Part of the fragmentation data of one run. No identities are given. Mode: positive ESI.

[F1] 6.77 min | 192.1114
119.012   100
91.011   42
120.017   22
109.025   20
192.111   6
118.027   5
134.061   4

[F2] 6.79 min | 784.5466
122.059   100
124.050   25
123.061   12
551.327   10
607.391   8
663.452   7
496.271   6
495.268   6
608.399   5
552.329   3
664.470   3
123.005   3
311.136   3
781.427   3
118.086   3
307.142   2
782.435   2
353.183   2

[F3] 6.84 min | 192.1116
119.012   100
91.011   52
120.014   16
109.025   14
118.026   7
192.111   5
107.925   4
148.077   4

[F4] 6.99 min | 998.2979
355.058   100
299.046   45
371.089   44
359.015   41
356.057   36
429.083   36
357.055   27
445.112   19
430.080   17
284.990   15
372.091   14
300.044   14
223.040   12
167.024   12
373.084   11
360.015   10
431.082   9
239.072   9

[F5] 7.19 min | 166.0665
124.049   100
83.017   14
148.052   10
107.022   6
125.050   6
151.033   5

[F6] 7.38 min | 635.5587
635.559   100
633.344   7
633.461   5
295.134   4
209.052   3
293.119   3
197.053   3
323.126   2
223.071   2
123.005   2
283.096   2
383.156   2
221.092   2
265.122   2
343.146   2
237.093   2
235.105   2
255.106   2

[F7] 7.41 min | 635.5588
635.559   100
123.004   3
237.090   2
633.340   2
295.142   2
195.071   2
323.131   2
329.146   1
337.148   1
351.169   1
181.055   1
251.101   1
307.139   1
341.148   1
351.214   1
633.483   1
255.094   1
345.137   1

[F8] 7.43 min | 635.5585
635.560   100
633.465   3
633.337   3
255.103   2
253.121   2
123.004   1
181.054   1
323.134   1
133.052   1
235.110   1
271.092   1
329.146   1
593.578   1
385.175   1
249.092   1
327.166   1
351.172   1
211.068   1

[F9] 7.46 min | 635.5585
635.558   100
633.342   5
633.454   5
237.086   2
329.143   2
307.132   2
181.053   2
295.133   2
221.091   1
211.070   1
377.214   1
311.123   1
337.188   1
279.101   1
349.189   1
335.212   1
130.122   1
251.116   1

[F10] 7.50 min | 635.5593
635.559   100
633.336   5
633.456   4
329.147   3
237.085   3
123.003   3
209.051   2
137.021   2
181.053   2
323.128   2
269.119   2
330.144   2
337.150   2
307.172   2
295.136   2
365.219   2
193.064   1
293.158   1

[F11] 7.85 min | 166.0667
124.050   100
83.016   14
148.054   11
140.073   6

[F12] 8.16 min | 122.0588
122.060   100
107.032   33
106.025   28
79.007   13
95.006   11
76.992   7
83.015   5

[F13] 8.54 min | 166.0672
124.050   100
148.053   27
83.015   24
149.990   7
79.008   6
65.983   5

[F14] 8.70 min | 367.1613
237.088   100
209.054   72
179.038   71
104.953   70
324.316   55
367.165   51
195.073   48
123.002   46
223.076   46
193.057   41
251.100   41
197.087   40
123.045   38
289.099   36
181.053   34
183.035   33
132.952   33
277.129   32

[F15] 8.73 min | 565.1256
565.124   100
186.969   25
104.952   14
268.981   12
254.963   8
436.965   7
172.951   6
107.928   3
335.164   3
166.976   3
437.958   3
537.299   3
193.059   3
267.248   2
184.863   2
244.931   2
547.899   2
562.257   2

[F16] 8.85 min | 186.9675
104.951   100
164.960   22
162.962   15
105.956   5

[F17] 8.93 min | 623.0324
623.031   100
540.004   91
477.982   37
558.013   36
475.985   19
455.977   19
393.962   16
415.964   14
351.947   9
413.970   9
541.007   8
331.940   8
289.925   8
457.977   7
104.952   6
254.964   6
373.954   5
353.944   5

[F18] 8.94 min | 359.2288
359.227   100
87.977   21
106.025   21
113.998   20
160.012   18
104.952   12
174.033   9
163.052   9
189.039   7
107.045   6
149.064   6
209.049   6
250.060   6
86.982   6
161.015   5
200.059   5
171.028   5
277.087   5

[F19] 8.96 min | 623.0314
623.032   100
540.004   68
477.984   29
558.014   25
475.986   19
455.981   15
415.964   12
393.962   12
331.938   11
413.969   11
541.009   7
351.945   6
559.021   6
289.928   5
290.909   4
478.988   4
395.959   4

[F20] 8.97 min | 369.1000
160.012   100
128.017   92
113.997   49
193.070   43
174.029   41
279.098   32
107.010   22
114.982   15
152.038   12
325.104   9
146.028   9
101.995   9
325.313   8
322.905   8
178.059   8
136.040   7
194.055   7
99.996   7

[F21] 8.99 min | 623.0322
623.031   100
540.003   86
477.984   34
558.014   28
475.988   19
455.980   14
393.961   14
541.007   10
413.968   8
415.964   8
331.939   7
457.977   6
289.926   6
351.949   5
287.932   5
478.976   4
290.908   4
353.943   4

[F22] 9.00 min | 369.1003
160.012   100
128.016   97
113.998   46
174.029   46
193.069   41
279.099   34
107.008   26
129.017   9
86.982   8
124.998   8
178.057   8
141.996   7
194.054   7
114.981   7
105.002   6
161.015   6
130.014   6
106.026   6

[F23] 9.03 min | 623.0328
623.032   100
540.002   84
477.982   30
558.015   28
475.988   20
393.961   17
455.982   15
541.004   12
413.966   12
415.964   10
351.947   6
331.938   6
289.926   5
353.941   4
457.975   4
559.018   4
478.975   4
290.911   3

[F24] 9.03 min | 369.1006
160.012   100
128.016   96
174.029   54
193.070   43
113.997   34
279.100   26
107.010   13
86.982   12
325.110   11
161.013   11
130.012   10
194.070   10
129.020   10
178.054   10
187.024   8
108.013   8
137.002   8
85.961   7

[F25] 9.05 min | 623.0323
623.032   100
540.003   89
477.983   33
558.014   31
475.987   21
393.960   20
455.980   19
413.967   14
415.963   11
541.005   11
331.942   9
289.925   7
351.949   7
457.978   7
353.942   6
290.910   4
478.982   4
395.958   4

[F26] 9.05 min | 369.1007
128.016   100
160.012   84
174.029   42
113.998   40
193.070   29
279.098   19
107.009   14
161.016   9
151.052   8
325.108   8
229.043   8
99.996   7
211.026   6
124.999   5
136.042   5
129.020   5
114.982   5
86.982   4

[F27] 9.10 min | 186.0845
186.085   100
163.998   30
140.981   29
82.020   21
116.933   19
96.964   12
122.965   11
138.983   8
101.907   7
118.980   7
136.993   7
138.000   7
120.971   6
158.992   6
119.923   6
145.984   6
146.940   5
100.033   5

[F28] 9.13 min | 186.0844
186.084   100
140.979   68
164.000   42
82.019   20
116.934   19
138.984   15
181.001   10
139.995   9
145.984   9
146.940   8
122.968   8
118.933   8
118.982   7
132.961   7
162.989   7
98.963   7
158.997   7
137.932   7

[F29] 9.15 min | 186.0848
186.085   100
140.979   48
82.020   29
163.999   27
116.933   13
138.984   13
158.993   13
181.003   10
145.987   9
138.056   8
101.911   8
118.929   6
96.965   6
100.034   6
83.003   5
120.969   5
121.981   5
136.996   5

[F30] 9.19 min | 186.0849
186.085   100
140.979   37
163.999   24
82.019   15
116.933   11
96.965   9
158.993   9
181.001   8
138.983   8
122.966   7
101.909   7
60.936   6
152.975   6
118.980   6
145.985   6
98.964   5
98.934   5
118.928   5

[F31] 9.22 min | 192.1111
119.012   100
91.010   27
192.112   19
109.024   19
148.941   17
138.029   13
90.904   12
130.931   11
166.974   11
132.923   10
107.890   9
149.909   8
120.013   8
110.031   7
68.916   7
167.919   7
70.894   7
139.995   7

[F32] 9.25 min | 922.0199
922.017   100
160.010   13
324.115   6
333.076   4
362.031   4

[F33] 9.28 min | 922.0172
922.018   100
160.011   14
113.999   6
514.205   5
256.097   4
255.096   3
259.042   3
106.865   3
151.059   3

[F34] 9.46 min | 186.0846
186.085   100
138.984   29
82.020   24
140.979   16
120.970   12
181.000   11
162.987   10
163.999   9
96.965   8
83.004   5
100.034   5
144.973   3
116.934   3
138.057   3
158.994   3
137.002   3
145.986   3
102.956   3

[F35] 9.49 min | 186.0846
186.084   100
138.984   28
82.020   19
140.979   11
181.000   11
120.970   10
163.998   7
162.988   7
100.033   6
96.965   6
118.989   4
122.967   4
138.056   4
102.956   3
60.935   3
139.993   3
83.004   3
104.950   3

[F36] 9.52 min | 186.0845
186.085   100
138.983   29
82.020   15
181.001   14
120.970   13
162.988   12
140.979   10
163.999   8
100.033   5
83.004   5
144.974   4
60.936   4
137.005   3
96.965   3
83.023   3
145.988   3
118.928   2
102.955   2

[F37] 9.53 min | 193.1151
119.012   100
91.010   44
109.025   11
150.935   10
120.013   9
132.924   8
148.941   6
131.939   6
166.955   6
107.008   6
95.006   5
90.904   4
130.925   4
172.958   4
72.890   4
140.982   4
100.035   4
138.029   4

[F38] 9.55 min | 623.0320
623.031   100
540.003   77
558.013   28
477.983   25
393.962   14
455.980   14
475.987   14
415.964   12
413.967   9
541.006   8
331.939   6
351.945   5
289.927   4
457.977   4

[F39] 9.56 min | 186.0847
186.085   100
138.983   33
82.019   23
181.002   19
120.970   15
140.980   10
162.988   8
163.999   7
100.035   5
102.955   5
96.966   5
118.990   4
138.057   4
145.984   3
100.976   3
83.004   3
162.002   3
137.004   3

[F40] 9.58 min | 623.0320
623.032   100
540.003   85
477.984   35
558.015   29
393.960   19
475.987   17
455.981   15
541.005   11
415.964   10
413.969   10
331.941   9
351.947   7
457.978   6
289.924   5
333.937   4
373.953   4
290.911   4

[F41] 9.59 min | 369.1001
160.012   100
128.016   60
193.070   52
113.999   29
174.029   29
279.095   17
99.997   12
85.963   11
86.981   11
161.013   10
107.009   10
124.997   9
144.014   8
151.053   8
211.030   8
162.943   8
194.056   7
263.081   6

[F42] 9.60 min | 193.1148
119.012   100
91.010   61
150.936   22
109.025   18
148.940   16
168.948   10
107.006   8
120.012   8
132.921   8
90.904   7
171.958   6
105.004   5
110.030   5
130.929   5
118.026   5
131.939   5
72.889   4
105.027   4

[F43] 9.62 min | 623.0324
623.032   100
540.003   87
477.984   31
558.013   29
393.961   19
455.981   18
475.988   17
413.968   13
415.964   11
541.007   11
331.940   9
457.977   6
351.947   5
289.925   4
353.944   4

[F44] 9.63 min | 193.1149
119.012   100
91.010   45
150.936   17
109.025   17
148.941   15
72.890   7
130.932   7
132.922   7
138.032   6
118.027   5
131.048   5
92.014   4
120.015   4
166.954   3
140.922   3
93.027   3
106.921   3
168.951   3

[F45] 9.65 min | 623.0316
623.032   100
540.004   90
477.984   30
558.014   27
475.987   18
393.961   16
455.982   15
415.963   12
413.968   11
331.940   10
541.006   10
351.948   7
457.976   5
289.926   5
353.942   4

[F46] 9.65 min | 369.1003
160.011   100
128.018   54
174.029   30
114.000   24
229.041   19
193.070   18
107.010   12
136.999   12
279.101   10
136.039   10
141.994   10
144.013   9
157.052   9
192.064   9
161.015   8
191.974   8
114.985   7
151.054   7

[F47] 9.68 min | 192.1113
119.012   100
91.011   65
150.937   13
109.026   13
192.114   10
148.941   8
132.923   6
120.015   5
90.903   5
92.014   5
105.004   5
90.859   4
130.925   3
72.889   3
108.876   3
138.030   3
64.989   3
164.954   3

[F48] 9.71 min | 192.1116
119.012   100
91.010   51
109.025   17
192.108   8
120.015   8
110.027   6
150.937   5
148.941   4
138.032   4
114.907   3
79.008   3
148.047   3
90.861   3
105.007   3
130.927   3
115.015   3
140.918   2
118.025   2

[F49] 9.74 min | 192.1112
119.013   100
91.011   45
109.026   12
192.110   11
120.014   9
148.940   7
92.014   6
72.889   5
132.925   4
150.936   4
105.003   3
118.025   3
115.017   3
90.905   2
76.992   2
164.955   2
172.054   2
105.029   2

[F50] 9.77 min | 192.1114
119.012   100
91.010   53
109.025   24
120.015   12
150.936   11
192.109   9
168.950   8
148.941   6
92.012   5
76.991   5
90.859   5
105.004   5
95.006   4
169.954   4
79.010   4
130.928   4
138.034   4
131.939   3

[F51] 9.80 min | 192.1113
119.013   100
91.010   52
109.025   19
192.113   10
120.015   9
132.923   7
90.904   6
90.861   6
92.015   5
150.937   5
107.007   5
118.026   4
125.905   4
167.943   3
138.981   3
148.939   3
166.951   3
100.034   3

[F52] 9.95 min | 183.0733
113.925   100
131.939   92
97.927   89
82.019   72
138.984   69
180.999   46
98.941   45
123.043   33
176.953   31
72.888   29
120.968   28
174.954   27
136.918   27
132.938   25
116.934   22
159.938   22
141.924   21
96.964   20

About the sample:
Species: Pseudo-nitzschia multistriata
Acquired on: impact HD
Material: culture supernatant (exometabolome)
Extract: methanol; C18 solid phase extraction
Dataset: Pseudo-nitzschia multistriata
